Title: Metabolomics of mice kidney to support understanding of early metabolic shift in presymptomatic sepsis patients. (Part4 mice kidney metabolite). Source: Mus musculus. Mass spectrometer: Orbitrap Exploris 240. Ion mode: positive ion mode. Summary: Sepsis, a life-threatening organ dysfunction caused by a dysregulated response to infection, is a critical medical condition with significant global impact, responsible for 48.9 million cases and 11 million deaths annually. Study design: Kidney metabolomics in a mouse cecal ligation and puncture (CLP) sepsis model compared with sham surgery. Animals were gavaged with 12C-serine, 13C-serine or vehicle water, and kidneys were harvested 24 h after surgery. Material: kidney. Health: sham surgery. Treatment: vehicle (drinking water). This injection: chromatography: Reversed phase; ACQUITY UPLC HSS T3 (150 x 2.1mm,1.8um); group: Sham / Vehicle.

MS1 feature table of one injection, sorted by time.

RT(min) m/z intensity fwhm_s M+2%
7.66 824.649 1.2e6 3 -
7.66 585.897 1.0e6 3 -
7.66 75.950 1.0e6 3 -
7.66 75.969 8.7e5 3 -
7.66 831.039 8.2e5 5 -
7.66 75.932 8.0e5 3 -
7.66 692.364 7.6e5 3 -
7.66 854.275 5.6e5 3 -
7.66 205.122 4.9e5 3 -
7.67 332.161 2.2e6 3 -
7.67 824.451 1.6e6 3 -
7.67 257.222 1.3e6 2 -
7.67 337.116 9.6e5 3 -
7.67 711.897 8.6e5 3 -
7.67 712.064 7.9e5 3 -
7.67 186.149 7.1e5 3 -
7.67 315.134 7.0e5 3 -
7.67 241.141 6.4e5 3 -
7.67 155.107 5.4e5 15 -
7.67 238.179 3.2e5 5 -
7.67 169.122 2.7e5 4 -
7.68 163.075 1.4e6 3 -
7.68 384.296 1.4e6 4 -
7.68 367.269 1.1e6 4 -
7.68 756.761 6.1e5 3 -
7.68 856.492 5.6e5 3 -
7.68 163.133 3.3e5 51 -
7.70 821.973 1.1e6 3 -
7.70 822.224 1.1e6 3 -
7.70 821.723 6.4e5 3 -
7.70 239.128 4.6e5 3 -
7.72 217.122 1.7e6 3 -
7.72 259.238 1.5e6 3 -
7.73 233.117 9.2e5 4 -
7.73 251.128 8.7e5 3 -
7.74 378.212 1.4e6 3 -
7.74 495.224 1.1e6 3 -
7.74 299.062 8.6e5 5 -
7.75 810.598 2.8e6 3 -
7.75 891.559 2.6e6 4 -
7.75 891.459 2.3e6 3 -
7.75 113.060 1.2e6 3 -
7.75 304.175 9.5e5 3 -
7.75 891.259 8.7e5 3 -
7.75 743.134 7.1e5 3 -
7.75 95.085 5.9e5 5 -
7.75 199.180 4.0e5 5 -
7.75 123.117 2.7e5 5 -
7.76 810.507 2.7e6 4 -
7.76 229.180 2.6e6 4 -
7.76 810.417 2.6e6 3 -
7.76 810.781 2.5e6 3 -
7.76 810.690 2.3e6 3 -
7.76 891.658 2.2e6 3 -
7.76 266.152 1.9e6 3 -
7.76 891.757 1.9e6 3 -
7.76 891.358 1.8e6 3 -
7.76 149.023 1.5e6 4 -
7.76 298.178 1.4e6 3 -
7.76 243.195 1.4e6 3 -
7.76 810.961 1.3e6 4 -
7.76 810.326 1.3e6 4 -
7.76 249.149 1.2e6 7 -
7.76 891.959 1.2e6 3 -
7.76 177.055 1.2e6 3 -
7.76 242.211 9.1e5 3 -
7.76 227.212 8.5e5 3 -
7.76 811.054 6.6e5 3 -
7.76 304.894 5.0e5 73 -
7.76 743.051 3.8e5 4 -
7.76 246.222 3.5e5 3 -
7.77 109.101 1.8e6 3 -
7.77 810.871 1.4e6 3 -
7.77 235.133 9.7e5 8 -
7.77 90.977 4.0e5 71 -
7.78 241.178 8.1e5 3 -
7.78 617.357 5.0e5 3 -
7.78 255.158 4.9e5 7 -
7.80 195.138 3.9e5 3 -
7.81 346.223 6.5e5 3 -
7.81 219.138 4.1e5 4 -
7.81 217.143 3.0e5 5 -
7.82 175.112 8.5e5 3 -
7.82 191.164 6.0e5 3 -
7.83 225.061 2.2e6 3 -
7.83 448.218 1.8e6 3 -
7.83 225.043 8.5e5 3 -
7.83 264.056 6.1e5 3 -
7.83 183.138 2.6e5 8 -
7.84 170.154 8.1e5 3 -
7.84 240.196 5.3e5 3 -
7.84 215.164 3.9e5 5 -
7.85 265.104 1.0e6 3 -
7.85 237.157 7.1e5 3 -
7.85 308.171 5.9e5 4 -
7.85 237.147 5.2e5 5 -
7.85 81.070 5.2e5 5 -
7.85 201.149 3.4e5 3 -
7.86 442.338 6.8e5 5 -
7.86 137.132 3.5e5 3 -
7.86 102.091 3.1e5 5 -
7.86 185.154 2.6e5 3 -
7.88 174.992 1.4e6 3 -
7.88 534.255 1.0e6 3 -
7.88 348.990 7.4e5 3 -
7.88 350.987 7.0e5 3 -
7.88 98.984 5.4e5 3 -
7.88 254.994 5.1e5 3 -
7.88 176.989 4.6e5 3 -
7.89 392.228 5.2e5 3 -
7.89 956.648 3.8e5 3 -
7.89 244.206 3.2e5 3 -
7.89 382.837 2.9e5 60 -
7.90 837.317 4.1e5 5 -
7.90 837.442 4.0e5 4 -
7.90 398.242 3.5e5 3 -
7.90 837.192 3.5e5 5 -
7.90 698.264 3.3e5 54 -
7.90 956.932 3.0e5 3 -
7.92 376.260 2.8e6 3 -
7.92 956.790 4.7e5 3 -
7.92 308.186 4.2e5 3 -
7.92 837.067 4.1e5 5 -
7.93 266.139 1.3e6 4 -
7.93 202.180 7.1e5 3 -
7.93 197.154 3.3e5 16 -
7.93 248.128 3.1e5 3 -
7.94 242.211 5.0e5 3 -
7.95 620.292 8.6e5 3 -
7.97 225.149 1.5e6 3 -
7.97 396.274 2.9e5 3 -
7.98 81.070 1.3e6 3 -
7.98 139.148 1.1e6 3 -
7.98 177.127 9.3e5 3 -
7.98 179.107 6.1e5 3 -
7.98 309.204 5.6e5 5 -
7.98 135.080 5.5e5 3 -
7.98 97.101 5.2e5 3 -
7.98 277.179 3.4e5 4 -
7.98 187.148 3.1e5 5 -
7.98 205.159 2.9e5 5 -
7.98 241.180 2.6e5 3 -
7.99 223.169 3.8e5 11 -
7.99 427.317 3.5e5 3 -
8.00 213.149 2.9e5 11 -
8.01 88.084 1.8e6 314 -
8.01 371.241 1.4e6 69 -
8.01 209.154 1.2e6 3 -
8.01 225.196 1.1e6 3 -
8.01 228.269 8.7e5 3 -
8.01 376.298 5.7e5 21 -
8.01 339.214 3.3e5 2 -
8.01 181.122 3.0e5 5 -
8.01 267.195 2.6e5 16 -
8.03 295.190 4.4e5 3 -
8.03 490.265 4.4e5 3 -
8.03 318.281 4.1e5 2 -
8.03 285.206 2.7e5 5 -
8.03 297.243 2.4e5 3 -
8.04 198.185 6.4e5 3 -
8.06 288.290 9.4e5 7 -
8.06 227.201 7.0e5 4 -
8.06 384.275 3.5e5 5 -
8.06 210.185 2.7e5 3 -
8.07 460.270 4.2e5 3 -
8.07 700.729 3.2e5 4 -
8.07 319.175 3.0e5 3 -
8.08 249.206 1.6e6 4 -
8.08 302.269 1.5e6 3 -
8.08 381.298 1.2e6 13 -
8.08 437.194 9.3e5 3 -
8.08 119.086 7.6e5 3 -
8.08 446.254 5.8e5 3 -
8.08 173.154 3.9e5 4 -
8.08 281.138 3.7e5 3 -
8.08 184.170 3.2e5 3 -
8.08 453.168 3.1e5 3 -
8.09 219.138 8.9e5 4 -
8.09 359.316 4.3e5 15 -
8.09 254.211 4.1e5 3 -
8.09 271.188 3.8e5 4 -
8.09 614.182 2.9e5 3 -
8.09 341.305 2.6e5 12 -
8.09 115.112 2.4e5 3 -
8.09 87.077 2.4e5 38 -
8.11 217.122 7.0e5 3 -
8.11 230.248 6.9e5 3 -
8.11 214.253 4.4e5 4 -
8.12 331.217 3.5e5 4 -
8.12 283.188 2.8e5 4 -
8.13 171.102 2.0e6 3 -
8.13 189.112 8.3e5 3 -
8.13 129.055 7.4e5 3 -
8.13 430.347 5.6e5 3 -
8.13 706.329 5.5e5 3 -
8.13 253.180 4.3e5 6 -
8.13 143.070 3.7e5 3 -
8.13 377.301 2.9e5 6 -
8.13 111.044 2.8e5 3 -
8.13 203.128 2.6e5 7 -
